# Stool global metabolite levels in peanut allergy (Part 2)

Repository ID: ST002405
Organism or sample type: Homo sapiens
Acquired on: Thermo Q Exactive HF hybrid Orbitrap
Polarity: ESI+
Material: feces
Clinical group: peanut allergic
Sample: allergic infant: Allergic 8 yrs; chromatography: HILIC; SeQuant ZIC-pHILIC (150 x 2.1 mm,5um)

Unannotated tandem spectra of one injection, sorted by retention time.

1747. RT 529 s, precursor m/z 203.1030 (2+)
60.045,"5"  61.029,"2"  70.066,"7"  80.050,"3"  82.054,"3"  84.081,"4"  95.061,"14"  107.061,"8"  108.069,"6"  116.071,"13"  125.071,"6"  137.071,"2"  140.107,"3"  149.071,"5"  155.082,"2"  167.083,"16"  185.092,"25"  203.103,"100"

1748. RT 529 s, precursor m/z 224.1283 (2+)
55.055,"17"  59.050,"5"  74.980,"2"  78.214,"2"  78.275,"2"  81.788,"2"  81.794,"2"  83.050,"6"  85.555,"2"  93.899,"2"  96.045,"5"  101.060,"23"  106.066,"50"  107.050,"33"  118.087,"18"  124.076,"47"  206.102,"5"  224.128,"100"

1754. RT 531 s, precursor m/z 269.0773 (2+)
93.045,"4"  94.029,"9"  103.030,"3"  121.040,"6"  149.035,"4"  163.051,"4"  227.066,"15"  255.061,"100"  269.077,"27"

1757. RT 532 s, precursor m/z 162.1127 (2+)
55.055,"1"  58.066,"20"  59.074,"10"  116.071,"1"  116.107,"1"  144.065,"2"  162.113,"100"

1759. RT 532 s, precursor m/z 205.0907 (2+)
60.082,"31"  84.045,"21"  85.049,"18"  97.048,"14"  100.022,"22"  118.066,"20"  126.055,"19"  127.059,"50"  138.055,"18"  139.059,"100"  145.070,"24"  146.027,"28"  146.060,"18"  169.069,"28"  173.082,"27"  181.080,"28"  187.080,"30"  188.071,"73"

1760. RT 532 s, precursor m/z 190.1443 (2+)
55.055,"13"  56.050,"3"  59.050,"2"  70.066,"6"  72.082,"7"  83.050,"2"  84.081,"8"  90.092,"5"  100.076,"5"  101.060,"7"  112.076,"8"  131.045,"5"  144.102,"12"  154.086,"4"  154.123,"15"  172.097,"4"  172.133,"16"  190.144,"100"

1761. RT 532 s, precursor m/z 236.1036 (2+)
58.066,"2"  69.034,"2"  80.050,"1"  86.097,"24"  87.045,"2"  87.100,"12"  108.045,"3"  134.048,"1"  149.058,"4"  150.066,"10"  162.066,"4"  176.046,"1"  200.083,"2"  218.092,"22"  236.103,"100"

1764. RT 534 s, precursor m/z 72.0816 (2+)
53.040,"4"  55.055,"88"  56.050,"5"  57.058,"24"  72.082,"100"

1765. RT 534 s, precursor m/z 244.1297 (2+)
70.066,"3"  79.041,"1"  86.061,"7"  87.045,"7"  98.061,"2"  99.045,"1"  111.056,"1"  112.051,"2"  116.071,"1"  132.077,"1"  146.093,"9"  154.087,"1"  154.351,"1"  181.098,"2"  196.110,"1"  226.069,"6"  226.120,"8"  244.130,"100"

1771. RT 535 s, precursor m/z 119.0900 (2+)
55.055,"4"  56.058,"17"  72.082,"29"  73.085,"100"  119.090,"4"

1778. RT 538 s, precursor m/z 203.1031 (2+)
60.045,"5"  70.066,"7"  80.050,"2"  82.053,"2"  95.061,"8"  100.076,"1"  107.061,"11"  108.069,"4"  116.071,"15"  121.077,"3"  125.071,"10"  132.066,"1"  143.090,"3"  149.071,"4"  155.082,"2"  167.082,"18"  185.092,"20"  203.103,"100"

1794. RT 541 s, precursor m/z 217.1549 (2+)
70.066,"6"  71.050,"5"  84.081,"100"  101.108,"4"  129.102,"79"  130.087,"22"  147.113,"27"  154.123,"15"  181.134,"13"  199.144,"12"  200.128,"7"  217.155,"87"

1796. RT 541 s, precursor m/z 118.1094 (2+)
55.055,"14"  72.082,"100"

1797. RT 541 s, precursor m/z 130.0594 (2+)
56.050,"4"  84.081,"100"

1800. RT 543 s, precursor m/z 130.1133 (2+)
56.050,"4"  84.081,"100"

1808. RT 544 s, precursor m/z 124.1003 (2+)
59.068,"16"  77.092,"100"

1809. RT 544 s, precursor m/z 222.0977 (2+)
60.045,"4"  69.034,"6"  70.066,"3"  81.034,"4"  84.045,"43"  96.045,"17"  97.029,"4"  98.061,"9"  126.055,"100"  138.055,"85"  144.066,"25"  168.065,"33"  186.076,"32"  204.087,"39"

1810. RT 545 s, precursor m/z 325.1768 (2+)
55.055,"6"  59.050,"1"  72.082,"1"  80.050,"1"  82.066,"1"  83.050,"1"  101.060,"1"  118.086,"1"  124.063,"2"  125.071,"3"  126.055,"6"  138.079,"1"  190.070,"1"  207.113,"2"  208.082,"1"  225.124,"2"  307.163,"2"  325.176,"100"

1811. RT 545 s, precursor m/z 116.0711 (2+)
70.066,"100"  116.071,"29"

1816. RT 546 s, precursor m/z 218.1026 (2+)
56.050,"4"  70.066,"3"  71.050,"14"  84.045,"62"  84.082,"15"  85.085,"12"  102.056,"19"  129.102,"10"  130.050,"100"  130.106,"11"  131.090,"3"  148.060,"79"  148.117,"5"  155.126,"4"  172.097,"7"  200.092,"4"  218.102,"16"

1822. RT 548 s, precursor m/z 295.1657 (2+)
55.055,"8"  59.050,"2"  83.050,"1"  84.045,"1"  95.061,"3"  101.060,"3"  107.061,"1"  120.081,"1"  121.076,"1"  133.076,"3"  149.108,"1"  166.087,"1"  177.103,"1"  195.113,"7"  249.134,"1"  277.117,"1"  295.165,"100"

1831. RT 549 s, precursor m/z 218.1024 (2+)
56.050,"5"  71.050,"12"  84.045,"63"  84.081,"10"  85.085,"9"  102.056,"19"  129.102,"8"  130.050,"100"  130.106,"7"  148.061,"76"  148.116,"4"  172.097,"6"  200.091,"4"  218.102,"13"

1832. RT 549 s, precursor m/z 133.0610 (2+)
54.122,"5"  72.045,"26"  72.082,"11"  73.041,"26"  75.578,"6"  77.933,"6"  78.755,"6"  86.073,"6"  86.165,"6"  86.352,"7"  86.434,"5"  87.027,"7"  87.045,"6"  87.100,"32"  90.056,"97"  115.050,"100"  115.811,"6"  153.572,"6"

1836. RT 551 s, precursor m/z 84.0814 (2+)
55.055,"2"  56.050,"16"  67.055,"2"  75.592,"1"  78.913,"1"  82.430,"1"  84.082,"100"  86.217,"1"  86.246,"1"  86.252,"1"  86.361,"1"

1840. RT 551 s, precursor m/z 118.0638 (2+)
55.055,"13"  72.082,"100"

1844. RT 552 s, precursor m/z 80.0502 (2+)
53.039,"2"  80.050,"100"

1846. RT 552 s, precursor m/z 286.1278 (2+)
55.055,"11"  59.050,"3"  80.050,"1"  83.050,"2"  94.066,"1"  101.060,"4"  109.053,"4"  110.060,"2"  122.060,"10"  138.055,"3"  150.055,"2"  168.066,"4"  186.076,"2"  222.113,"5"  238.107,"11"  250.108,"3"  268.118,"14"  286.129,"100"

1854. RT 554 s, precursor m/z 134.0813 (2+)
58.066,"8"  70.066,"7"  72.081,"17"  74.061,"26"  88.076,"100"  98.061,"26"  116.071,"83"  134.081,"75"

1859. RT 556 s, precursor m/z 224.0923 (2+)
55.055,"33"  59.050,"8"  80.050,"4"  83.050,"8"  96.045,"2"  101.060,"49"  116.050,"2"  124.040,"52"  124.075,"6"  134.060,"2"  162.055,"24"  178.108,"3"  206.102,"2"  224.092,"100"

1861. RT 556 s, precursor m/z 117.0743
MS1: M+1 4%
70.066,"28"  71.069,"100"  117.074,"36"
